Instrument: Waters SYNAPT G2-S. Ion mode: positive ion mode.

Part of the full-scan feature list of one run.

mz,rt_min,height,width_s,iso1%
196.097,8.59,6.7e2,10,-
112.075,8.59,5.5e2,11,-
675.104,8.59,4.9e2,7,-
141.018,8.60,2.4e3,12,-
315.130,8.60,2.0e3,5,-
329.147,8.60,9.9e2,12,-
129.018,8.60,8.9e2,6,-
353.071,8.60,7.4e2,7,-
494.149,8.60,5.4e2,7,-
247.041,8.60,5.2e2,7,-
260.112,8.60,5.2e2,43,-
472.191,8.63,2.3e3,14,-
187.144,8.63,1.0e3,15,-
355.185,8.63,6.7e2,10,-
187.071,8.63,6.4e2,8,-
459.157,8.63,6.1e2,5,-
113.023,8.63,5.4e2,15,-
473.200,8.63,4.9e2,8,-
497.115,8.63,4.9e2,7,-
275.068,8.63,4.8e2,6,-
339.154,8.63,4.8e2,11,-
212.055,8.65,2.4e3,6,14
291.129,8.65,9.4e2,6,-
255.103,8.65,7.5e2,14,-
625.294,8.65,5.8e2,10,34
268.300,8.65,5.5e2,22,-
274.092,8.65,5.3e2,10,-
210.075,8.65,5.2e2,10,-
515.537,8.65,5.1e2,20,-
306.111,8.65,4.7e2,10,-
246.097,8.67,1.6e3,7,-
365.105,8.67,1.4e3,7,-
286.139,8.67,1.3e3,7,-
227.066,8.67,1.3e3,11,-
242.102,8.67,1.1e3,14,-
263.159,8.67,8.5e2,11,-
489.169,8.67,7.1e2,4,-
268.128,8.67,5.4e2,6,-
243.134,8.67,5.3e2,8,-
249.109,8.67,5.1e2,4,-
